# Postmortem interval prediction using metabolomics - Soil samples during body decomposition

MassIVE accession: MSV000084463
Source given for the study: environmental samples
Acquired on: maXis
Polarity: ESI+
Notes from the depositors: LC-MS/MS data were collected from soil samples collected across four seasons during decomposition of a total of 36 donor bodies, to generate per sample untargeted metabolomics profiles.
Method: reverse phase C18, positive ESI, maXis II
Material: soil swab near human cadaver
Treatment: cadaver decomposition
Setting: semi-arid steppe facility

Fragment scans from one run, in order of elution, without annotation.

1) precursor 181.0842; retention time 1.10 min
#mz, intensity [%]
181.0816, 100
165.0833, 22
113.9555, 18
123.0280, 16
105.0359, 11
159.9668, 11
105.0193, 9
158.1489, 7
160.0016, 6

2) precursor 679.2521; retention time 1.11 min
#mz, intensity [%]
365.1352, 100
337.1062, 42
366.1396, 17
338.1051, 12

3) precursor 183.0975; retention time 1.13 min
#mz, intensity [%]
183.0959, 100
159.9715, 19
90.9376, 5
97.0966, 4
159.9457, 4
156.1356, 4
165.0855, 4
119.0909, 3
141.9633, 3
165.1096, 1
142.0636, 1

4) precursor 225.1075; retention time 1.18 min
#mz, intensity [%]
225.1114, 100
169.0224, 18
163.0776, 4

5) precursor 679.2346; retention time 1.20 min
#mz, intensity [%]
365.1355, 100
337.0997, 67
366.1399, 21
365.0853, 13
338.0952, 8
366.0835, 5

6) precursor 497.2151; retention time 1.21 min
#mz, intensity [%]
337.1050, 100
338.1021, 19
337.0331, 12
365.1354, 10
183.0969, 7
338.0469, 5
285.0769, 4

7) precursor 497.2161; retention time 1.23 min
#mz, intensity [%]
337.1028, 100
338.1136, 18
337.0432, 10
261.1110, 5
339.1092, 5

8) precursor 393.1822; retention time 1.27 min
#mz, intensity [%]
233.0770, 100
234.0826, 16
261.1069, 12
233.0025, 11
183.0939, 9
377.3213, 8
149.0333, 7
251.0875, 6
235.0601, 5
253.0356, 5
209.0959, 5
183.0430, 4

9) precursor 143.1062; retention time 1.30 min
#mz, intensity [%]
143.1044, 100
125.0968, 34
97.1010, 13
107.0864, 13
126.0930, 3
83.0695, 3
83.0807, 2
85.0641, 2
115.1130, 2
125.0617, 2

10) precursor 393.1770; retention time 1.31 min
#mz, intensity [%]
233.0782, 100
234.0834, 19
183.0961, 10
234.0568, 10
253.0489, 9
235.0373, 6
375.1408, 4
167.0348, 4
263.0288, 4
373.1888, 4
233.1221, 4
347.1101, 4

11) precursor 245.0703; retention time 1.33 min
#mz, intensity [%]
245.0680, 100
199.0612, 36
217.0765, 29
86.9613, 18
173.0889, 18
179.0647, 16
99.0769, 15
235.1049, 14
200.0702, 14
213.0049, 13
123.0002, 13
227.0611, 11
193.1213, 11
235.0831, 10

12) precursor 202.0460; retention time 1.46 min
#mz, intensity [%]
185.0338, 100
176.9696, 76

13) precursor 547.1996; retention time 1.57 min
#mz, intensity [%]
337.1049, 100
338.1094, 21
233.0744, 10
337.0321, 7
234.0779, 6

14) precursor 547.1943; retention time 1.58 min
#mz, intensity [%]
337.1034, 100
338.1019, 28
233.0809, 20

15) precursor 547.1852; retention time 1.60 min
#mz, intensity [%]
337.1010, 100
233.0770, 21
338.1070, 20
234.0828, 5
337.0033, 5

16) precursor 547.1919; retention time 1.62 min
#mz, intensity [%]
337.1035, 100
338.1056, 32
233.0771, 15
337.0221, 5
339.1111, 5
365.1402, 5
339.0766, 5
337.2200, 4

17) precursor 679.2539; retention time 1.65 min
#mz, intensity [%]
365.1358, 100
337.1033, 47
366.1416, 13
338.1224, 11
367.1361, 6

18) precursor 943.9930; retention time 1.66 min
#mz, intensity [%]
943.9855, 100
424.4763, 5
405.0681, 4
657.9180, 4
223.0483, 4
453.9320, 4
320.9187, 4
480.9764, 4
500.0532, 4
901.9500, 3
926.7057, 3
689.0147, 3
497.9585, 3
920.8629, 3
761.1623, 3
630.9847, 3
383.0460, 3
493.3176, 3
329.0342, 3
499.1068, 3
747.5849, 2
491.9236, 2
931.5908, 2
401.7914, 2
548.1974, 1
443.8225, 1

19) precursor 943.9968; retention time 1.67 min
#mz, intensity [%]
944.0059, 100
639.9198, 7
164.9175, 5
525.9224, 5
845.9258, 5
342.8920, 4
406.4133, 4
700.0913, 4
789.9930, 4
490.8576, 4
895.2859, 4
655.2904, 3
337.1047, 3
902.0520, 3
734.0767, 3
664.3701, 3
556.1426, 2
577.0580, 2
755.9832, 2
901.6804, 2
413.2498, 1
390.8865, 1

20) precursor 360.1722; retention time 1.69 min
#mz, intensity [%]
163.0752, 100
105.0360, 24
164.0789, 19
163.0385, 12
106.0438, 11
199.0511, 9
233.0955, 9
325.2301, 8
344.1225, 8
168.0726, 8
286.0499, 7
165.0711, 7

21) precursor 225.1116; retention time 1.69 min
#mz, intensity [%]
225.1134, 100
97.9861, 26
208.1432, 24
179.1222, 18
207.0950, 18
175.0301, 18
169.0862, 16
203.9857, 16
177.9924, 13
167.0405, 9

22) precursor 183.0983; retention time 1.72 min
#mz, intensity [%]
183.0947, 100
159.9723, 6
121.0633, 6
137.0965, 6
155.0959, 5
166.0894, 4
177.9773, 4
159.9423, 3
142.0550, 3
164.9824, 3
97.9615, 3
167.1076, 3
165.0585, 2
165.0961, 2
160.9229, 2

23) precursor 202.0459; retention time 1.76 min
#mz, intensity [%]
202.0480, 100
109.1038, 20
115.0466, 20
106.0445, 18
115.0686, 14
178.9712, 14
184.1326, 10
135.1108, 5

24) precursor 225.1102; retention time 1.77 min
#mz, intensity [%]
105.0320, 100
137.0919, 79
185.0574, 69
207.2280, 66
209.1439, 66
209.1167, 63
197.1921, 21

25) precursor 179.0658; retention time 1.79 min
#mz, intensity [%]
179.0629, 100
163.0705, 78

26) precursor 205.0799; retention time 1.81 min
#mz, intensity [%]
187.0990, 100
179.0017, 82
98.0366, 39

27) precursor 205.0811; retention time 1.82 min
#mz, intensity [%]
123.0406, 100
144.0091, 84
129.0493, 65
105.0356, 59
147.0425, 58

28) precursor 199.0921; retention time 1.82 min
#mz, intensity [%]
199.0909, 100
181.0940, 54
101.0246, 23
176.9666, 21
139.0770, 14
183.0860, 13
183.1127, 5

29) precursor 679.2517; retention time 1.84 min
#mz, intensity [%]
365.1356, 100
337.1035, 44
366.1397, 30
338.1004, 12
365.0728, 8
365.0465, 8
338.0674, 7
339.1187, 6

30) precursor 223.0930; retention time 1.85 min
#mz, intensity [%]
171.9252, 100
159.0857, 92
203.0664, 83
207.0356, 80
149.0954, 79
217.9574, 53
